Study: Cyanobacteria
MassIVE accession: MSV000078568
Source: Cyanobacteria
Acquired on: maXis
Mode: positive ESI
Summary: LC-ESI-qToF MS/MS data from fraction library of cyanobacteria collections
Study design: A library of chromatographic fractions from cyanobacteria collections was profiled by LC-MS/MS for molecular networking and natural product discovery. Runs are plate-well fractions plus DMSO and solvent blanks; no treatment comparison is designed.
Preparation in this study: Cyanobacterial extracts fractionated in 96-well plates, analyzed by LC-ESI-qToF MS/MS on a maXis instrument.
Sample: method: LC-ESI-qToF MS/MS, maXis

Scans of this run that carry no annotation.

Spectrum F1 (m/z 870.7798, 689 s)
159.0464 163
227.0677 999
363.1153 206
410.3619 119
431.1322 146
457.0865 208
499.1631 108
533.5356 131
567.1807 218
592.5883 140
593.5814 159
635.2128 144
868.0042 138
869.0378 110

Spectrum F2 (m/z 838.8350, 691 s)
159.0448 233
159.0853 78
227.0693 999
227.1775 80
295.0927 164
350.3676 84
363.1145 200
364.1188 109
431.1413 192
480.7932 81
499.1675 133
567.1884 159
635.2044 128
703.2321 292

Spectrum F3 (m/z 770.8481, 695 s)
159.0482 289
227.0699 999
228.0737 178
253.0039 108
363.1128 273
430.9317 133
431.1391 566
435.2199 113
499.1609 667
557.6957 115
567.1851 379
569.1794 108
635.2032 372
750.2443 129

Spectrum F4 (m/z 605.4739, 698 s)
129.0199 228
159.0479 238
163.0824 228
228.0787 213
245.0552 243
337.1046 369
355.2468 209
521.3522 218
541.5045 233
575.1414 228
576.0345 218
603.7302 718
603.7678 999
603.8227 272

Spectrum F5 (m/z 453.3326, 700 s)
124.0351 131
149.1017 131
151.0138 175
187.1336 999
188.1420 275
201.0543 125
253.0958 128
320.0829 125
321.0277 147
417.8525 137
429.3833 144
446.3004 194
451.3788 144
451.4448 159

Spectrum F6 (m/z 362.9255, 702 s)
91.0282 71
139.1272 83
159.0473 542
160.0560 76
185.9362 75
205.2257 71
227.0701 999
228.0737 73
229.0717 70
233.2915 80
243.0123 66
261.2490 71
323.7302 71
361.4196 131

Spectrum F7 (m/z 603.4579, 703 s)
130.0285 528
226.8833 584
227.0729 505
229.0778 483
291.3502 999
293.3615 505
363.1141 718
438.4453 550
489.0378 629
535.0893 516
547.6008 494
600.1020 494
600.1703 550
600.8338 505

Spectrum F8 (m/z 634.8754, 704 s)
121.0534 120
159.0475 431
189.0823 111
192.0920 118
227.0692 999
250.7672 128
295.0930 224
363.1165 773
431.1378 759
499.1553 205
500.1583 111
567.1900 161
569.6848 148
632.8071 150

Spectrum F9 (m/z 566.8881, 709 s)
159.0466 531
212.1193 97
227.0689 769
291.2867 89
295.0890 321
362.4055 89
363.1169 999
364.1117 206
431.1386 702
433.1477 154
478.7824 136
525.1150 93
533.6168 111
564.9293 184

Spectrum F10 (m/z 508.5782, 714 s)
155.1174 500
181.1405 682
189.1753 585
227.0799 573
239.9369 500
263.7306 524
307.0569 597
371.3555 719
389.0525 536
390.7075 670
393.3368 609
441.5128 841
441.5400 999
495.4484 512

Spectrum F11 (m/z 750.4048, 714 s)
159.0468 165
227.0708 121
363.1129 121
653.6512 114
685.7872 121
686.8060 102
695.7046 142
709.7484 999
710.7524 487
711.7474 819
712.7598 283
736.8626 101
747.2311 177
748.2339 186

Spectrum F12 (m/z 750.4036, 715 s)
227.0707 160
321.0278 76
466.7740 67
653.6973 59
685.7902 128
693.7204 151
694.7236 75
695.7078 64
709.7484 999
710.7557 516
711.7479 623
712.7507 199
747.2291 101
748.2308 88

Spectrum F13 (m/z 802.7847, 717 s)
146.1930 198
159.0462 269
208.8207 120
227.0699 999
243.0556 113
363.1212 189
431.1378 182
492.6030 115
499.1674 244
567.1868 231
568.2017 122
573.2815 142
635.2114 202
795.6672 129

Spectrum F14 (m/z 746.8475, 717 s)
201.0516 41
227.0728 123
271.1188 62
431.1378 46
653.7072 40
693.7018 134
695.7363 51
709.7495 999
709.8278 71
710.6560 40
710.7510 419
711.7425 148
712.8337 41
745.0587 45

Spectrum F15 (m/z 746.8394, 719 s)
159.0431 30
227.0672 48
331.3583 29
431.1457 32
494.8640 31
631.7522 33
653.6566 38
693.7033 86
693.8528 28
709.7502 999
710.7540 366
711.7498 237
745.0356 29
745.2130 52

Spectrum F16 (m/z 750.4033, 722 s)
227.0686 37
693.7093 35
694.7160 27
695.7106 30
696.7217 22
709.7491 999
710.7522 482
711.7496 535
712.7506 179
713.7514 37
747.2229 31

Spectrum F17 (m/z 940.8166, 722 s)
227.0697 310
363.1156 759
431.1392 665
635.2002 326
647.5479 277
651.8049 220
665.5591 999
665.6576 224
666.5669 424
667.5527 501
703.2340 281
771.2395 396
897.2614 318
922.2963 228

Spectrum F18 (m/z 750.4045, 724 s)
227.0706 23
693.7041 41
694.7129 48
695.7040 39
709.7484 999
710.7515 521
711.7479 468
712.7519 194
713.7469 48
747.2343 21

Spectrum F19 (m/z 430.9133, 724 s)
50.9890 54
118.0923 52
158.1296 48
159.0432 285
182.9965 69
225.9212 53
227.0686 999
228.0715 266
245.2484 59
255.2635 56
275.7858 62
294.0482 54
321.0343 54
363.1138 63

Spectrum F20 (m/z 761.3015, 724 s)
155.1792 357
188.1543 623
212.7718 376
227.0702 603
228.1712 396
241.2012 766
243.0583 357
269.1452 629
307.1342 636
689.7090 999
691.6974 512
727.7124 681
727.9036 357
728.3815 512

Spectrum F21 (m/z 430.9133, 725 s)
91.0281 20
159.0466 110
159.9450 26
227.0690 999
228.0734 133
295.0900 31
363.1124 53
363.3646 20
396.4185 31
427.5247 42

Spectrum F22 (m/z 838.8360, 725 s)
132.1551 77
159.0480 223
165.2098 87
227.0686 999
229.0775 76
295.0963 146
363.1151 179
421.1229 81
431.1403 143
499.1611 85
567.1791 369
635.2151 248
703.2274 405
771.2483 138

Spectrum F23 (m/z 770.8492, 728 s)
108.1359 85
159.0469 324
227.0699 999
363.1176 265
365.1094 82
417.2325 100
431.1390 548
473.3224 157
499.1581 381
529.4035 97
567.1801 295
635.2017 240
703.2184 118
767.8946 77

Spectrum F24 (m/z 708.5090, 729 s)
159.0459 105
439.4318 135
440.4345 141
495.5222 999
496.5255 254
497.5228 137
551.6127 543
552.6246 108
553.6294 98
607.7041 331
608.7045 116
663.7944 507
664.8021 293
705.8043 108

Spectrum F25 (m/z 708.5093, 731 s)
227.0728 124
383.3376 122
439.4306 281
495.5222 999
496.5226 464
497.5297 166
551.6144 676
552.6210 325
553.6262 193
608.7092 209
663.7989 764
664.8029 313
665.8034 225
704.8052 118

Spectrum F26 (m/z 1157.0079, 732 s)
227.0716 305
327.7110 73
363.1137 147
492.7783 77
494.8209 999
495.8245 494
496.8305 170
499.1611 108
607.5654 101
685.7885 104
703.2339 86
770.8497 71
1077.4172 98
1154.3337 113

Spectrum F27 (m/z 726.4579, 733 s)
685.7917 999
686.7944 451
687.7996 101

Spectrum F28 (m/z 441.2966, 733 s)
77.9846 333
175.1220 253
183.2284 260
219.0293 280
227.0661 286
315.3029 253
371.3934 333
374.4346 300
375.4060 246
438.5241 246
438.7222 999
439.6964 286
439.7443 500
439.7758 246

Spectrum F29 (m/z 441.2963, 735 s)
173.1542 529
191.0005 268
200.2421 275
271.2848 275
371.3622 326
371.4164 319
406.4426 326
438.7318 999
439.7172 282

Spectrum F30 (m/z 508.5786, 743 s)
159.0423 844
175.0324 671
227.0727 689
235.2507 655
237.1233 723
241.1750 947
295.0976 999
351.3888 878
370.3391 723
385.7801 792
441.5269 689
490.0608 671
506.7779 947
506.8198 947

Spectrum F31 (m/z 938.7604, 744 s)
159.0473 184
227.0697 999
228.0722 158
277.3298 204
363.1139 145
431.1333 333
441.5342 138
522.8674 283
585.5556 134
615.4999 153
635.2112 171
665.5594 473
771.2433 177
839.2891 127

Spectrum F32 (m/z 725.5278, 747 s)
227.0699 105
230.0524 50
235.2480 70
236.2601 77
253.0055 65
291.3393 61
321.0330 48
336.4153 48
395.4869 71
553.6890 61
685.7910 999
686.7971 448
687.7966 156
706.5234 53

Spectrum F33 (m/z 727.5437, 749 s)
135.0617 48
211.1547 53
227.0696 208
227.1112 55
235.2510 73
236.2563 47
380.1271 53
431.1360 87
502.7204 57
597.2617 48
685.7858 999
686.8000 430
687.7965 110
724.1204 48
